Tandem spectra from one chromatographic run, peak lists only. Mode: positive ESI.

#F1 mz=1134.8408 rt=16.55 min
609.6058 (3.67)
627.4963 (25.32)
1058.9198 (2.39)
1076.2008 (10.19)
1076.8881 (100.00)
1077.5204 (3.94)
1116.9960 (9.73)

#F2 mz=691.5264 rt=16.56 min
210.9406 (6.05)
261.3134 (12.73)
279.2368 (34.89)
297.2163 (5.64)
315.2472 (4.75)
395.2086 (5.93)
451.3836 (8.11)
469.3063 (18.75)
519.6206 (9.23)
522.4973 (7.20)
537.5764 (18.70)
603.3723 (35.62)
617.5265 (33.64)
631.5829 (10.32)
655.6238 (8.23)
659.4489 (100.00)
672.6341 (20.14)
673.6059 (75.49)

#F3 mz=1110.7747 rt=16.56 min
592.3616 (4.56)
625.4265 (7.49)
633.5079 (2.44)
643.4278 (47.36)
647.5712 (3.34)
661.4138 (100.00)
945.8716 (4.93)
1052.8829 (6.46)
1092.8035 (33.96)

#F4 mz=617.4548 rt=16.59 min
353.2763 (3.91)
409.3055 (6.28)
425.3047 (4.98)
481.3104 (7.73)
493.3601 (10.73)
531.3707 (3.89)
533.4899 (4.09)
547.4954 (2.17)
549.3909 (100.00)
561.3382 (2.04)
599.4661 (26.15)

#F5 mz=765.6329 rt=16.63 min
605.6275 (9.93)
629.6116 (20.62)
647.6392 (100.00)
661.6739 (12.72)
665.6224 (59.03)
679.7903 (5.66)
705.6938 (8.98)
707.5745 (2.92)
719.7380 (2.02)
723.7073 (51.61)
729.5624 (4.08)
747.5706 (71.53)
748.6639 (2.99)

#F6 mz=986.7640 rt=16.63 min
968.0714 (41.18)
968.8841 (100.00)

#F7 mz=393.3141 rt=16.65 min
199.1392 (6.59)
211.1558 (8.15)
225.0760 (2.75)
227.1539 (4.24)
241.2403 (3.36)
251.1433 (7.91)
253.1589 (2.56)
267.1326 (30.81)
268.1593 (100.00)
269.1603 (28.88)
283.2324 (9.72)
291.2309 (4.39)
297.2948 (5.95)
309.1830 (11.69)
311.3191 (2.96)
323.2735 (5.92)
335.3010 (21.84)
375.4267 (28.52)

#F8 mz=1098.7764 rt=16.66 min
592.4482 (4.98)
606.4583 (4.00)
625.4274 (4.95)
629.4641 (2.56)
639.5402 (3.38)
643.4138 (38.23)
647.5112 (7.46)
657.4554 (34.40)
661.4067 (100.00)
675.4228 (69.82)
676.4084 (2.05)
679.5288 (2.50)
693.5004 (2.22)
719.5870 (2.04)
915.7977 (2.73)
933.7516 (6.56)
1080.1324 (2.26)
1080.8048 (34.20)

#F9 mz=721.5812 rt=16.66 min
227.1113 (2.75)
245.1383 (13.24)
358.2417 (8.03)
477.4007 (8.53)
495.4176 (2.89)
580.5912 (2.68)
590.5164 (13.90)
607.2299 (2.43)
608.4813 (100.00)
619.4896 (4.34)
653.3379 (2.50)
693.6129 (4.03)
702.7978 (3.32)
703.6225 (13.93)

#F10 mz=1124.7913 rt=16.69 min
544.4280 (2.48)
592.4244 (7.52)
606.4042 (4.86)
625.4791 (5.48)
628.5233 (2.27)
639.4927 (4.56)
643.4072 (52.44)
657.4379 (41.82)
661.4289 (100.00)
675.4348 (99.61)
679.3716 (3.84)
846.5924 (2.47)
941.6362 (3.78)
959.8972 (8.30)
1066.8481 (8.14)
1089.0122 (3.06)
1106.7986 (50.39)
1107.6418 (3.70)

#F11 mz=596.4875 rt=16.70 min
528.4626 (2.16)
540.3990 (2.62)
560.4499 (7.41)
564.4131 (3.44)
568.5497 (3.37)
577.6380 (7.76)
578.5353 (100.00)
579.4471 (14.34)

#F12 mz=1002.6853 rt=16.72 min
278.1718 (14.36)
424.2393 (7.51)
724.4260 (6.76)
725.6154 (6.81)
856.6658 (19.05)
926.7604 (6.41)
933.9533 (5.04)
934.7726 (6.16)
944.8618 (9.21)
948.9060 (4.39)
949.7826 (4.46)
958.1658 (5.75)
966.8027 (20.80)
967.8726 (9.88)
970.7837 (11.28)
983.9214 (30.98)
984.8215 (100.00)
985.8218 (20.48)

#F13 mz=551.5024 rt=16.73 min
123.0801 (3.71)
235.2140 (4.44)
357.1846 (7.55)
359.2162 (4.50)
395.2347 (4.32)
409.2360 (3.79)
415.1879 (12.51)
425.2174 (8.05)
427.2641 (20.18)
465.2720 (15.32)
481.3379 (6.12)
483.2619 (100.00)
495.3018 (13.90)
515.4276 (4.04)
532.5762 (10.55)
533.4365 (51.61)
534.3676 (6.40)
551.5104 (76.42)

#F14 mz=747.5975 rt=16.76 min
245.1207 (9.30)
358.2475 (5.69)
503.4202 (9.47)
521.4045 (2.45)
606.5931 (2.76)
616.5157 (14.44)
634.4910 (100.00)
635.2667 (2.15)
659.5284 (2.27)
719.5927 (3.66)
729.0071 (3.07)
729.6456 (13.07)

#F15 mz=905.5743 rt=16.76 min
567.2595 (49.80)
595.2544 (3.12)
626.2720 (49.24)
627.2805 (100.00)
905.5749 (42.92)

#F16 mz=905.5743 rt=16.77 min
567.3218 (23.94)
626.5457 (15.59)
627.3501 (100.00)
628.2970 (4.95)
886.9055 (2.13)
887.7170 (8.21)

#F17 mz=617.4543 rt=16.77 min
177.0982 (2.84)
291.1100 (4.07)
353.3019 (2.72)
359.2644 (2.41)
409.3176 (11.02)
425.2603 (8.95)
477.3343 (2.31)
479.4040 (2.18)
481.3277 (13.44)
493.3595 (14.58)
531.3674 (3.59)
533.4320 (4.68)
547.4132 (2.94)
549.3928 (100.00)
561.4103 (3.15)
581.4413 (3.17)
599.5171 (52.83)

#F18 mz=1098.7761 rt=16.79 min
592.3473 (3.46)
625.4456 (6.29)
629.3651 (6.55)
643.4202 (43.65)
647.3969 (11.00)
657.3649 (8.42)
661.4130 (100.00)
675.4202 (20.19)
679.3406 (3.13)
915.6777 (2.15)
933.7501 (4.15)
1080.8864 (35.25)

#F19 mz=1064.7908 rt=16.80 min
496.2673 (2.40)
558.3862 (4.53)
591.4442 (3.38)
609.4134 (35.77)
623.4777 (12.47)
627.4006 (100.00)
641.4344 (34.11)
645.4503 (2.69)
915.7116 (3.69)
933.7662 (6.95)
951.7300 (2.28)
1046.1450 (2.81)
1046.8235 (35.91)

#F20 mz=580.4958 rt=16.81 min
95.0850 (3.69)
97.1007 (2.17)
109.1009 (2.60)
120.9951 (20.40)
135.1167 (2.15)
139.0058 (100.00)
157.0163 (66.26)
281.2472 (11.17)
310.3120 (2.24)
324.2905 (4.45)
338.3055 (2.01)
544.5067 (2.01)
562.4985 (5.77)
562.5715 (8.23)

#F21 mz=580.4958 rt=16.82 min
353.1664 (12.59)
367.1530 (3.10)
561.6039 (6.11)
562.7632 (32.40)
563.4698 (100.00)

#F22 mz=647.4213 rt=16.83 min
479.2339 (6.86)
535.2966 (56.54)
591.3594 (100.00)
647.4218 (81.15)

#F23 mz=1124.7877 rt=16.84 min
592.3417 (6.56)
625.5283 (5.95)
627.4614 (3.51)
628.4337 (4.65)
629.5486 (4.33)
639.4783 (2.27)
642.6351 (5.86)
643.4420 (53.27)
657.4366 (13.22)
661.4222 (100.00)
662.1874 (3.08)
675.4404 (22.51)
941.8545 (2.26)
959.7387 (7.03)
1065.8538 (7.84)
1066.8314 (62.99)
1088.8135 (4.36)
1106.8390 (37.04)

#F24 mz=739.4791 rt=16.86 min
380.4632 (5.17)
381.4295 (6.35)
411.4367 (5.07)
583.5673 (13.79)
584.6229 (8.10)
647.5353 (10.28)
663.6430 (5.12)
679.7692 (5.62)
680.6656 (5.95)
681.6953 (51.44)
693.7056 (5.26)
702.8508 (6.18)
703.7573 (15.27)
704.6593 (4.23)
707.7117 (4.79)
720.6305 (63.38)
721.6369 (100.00)
722.6164 (7.16)

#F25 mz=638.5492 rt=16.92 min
132.0419 (100.00)
582.4734 (2.62)
619.6612 (4.64)
620.5991 (31.88)
621.4918 (3.35)

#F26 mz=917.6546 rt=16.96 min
132.1015 (32.32)
133.1048 (2.58)
545.2184 (5.52)
563.2239 (4.09)
566.2183 (5.30)
579.2219 (22.07)
580.2321 (2.75)
595.2541 (4.66)
605.2393 (6.86)
621.2314 (7.08)
623.2435 (2.90)
638.2288 (3.07)
639.2435 (100.00)
899.5243 (5.26)
917.6553 (6.96)

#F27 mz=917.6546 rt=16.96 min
623.3232 (3.49)
639.3278 (100.00)
640.3449 (5.21)
841.7565 (2.52)
849.6900 (2.24)
859.7631 (5.34)
871.8760 (2.37)
881.7514 (6.93)
882.6717 (3.24)
885.6571 (4.42)
889.4377 (2.01)
899.0428 (4.17)
899.6945 (65.43)
900.7735 (6.01)

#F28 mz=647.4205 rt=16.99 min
479.2337 (17.21)
535.2963 (89.75)
591.3593 (100.00)
647.4219 (55.37)

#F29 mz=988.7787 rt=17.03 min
970.8652 (100.00)

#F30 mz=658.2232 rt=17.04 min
163.0601 (7.59)
237.0787 (100.00)
238.0794 (31.01)
239.0755 (42.11)
311.0975 (5.74)
312.0984 (2.34)
313.0943 (4.12)

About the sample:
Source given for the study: soil microbial community
Mass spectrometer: LTQ Orbitrap Velos Pro
Time: 180 min after wet-up
Treatment: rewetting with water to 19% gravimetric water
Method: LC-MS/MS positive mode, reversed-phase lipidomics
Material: arid grassland soil
Study: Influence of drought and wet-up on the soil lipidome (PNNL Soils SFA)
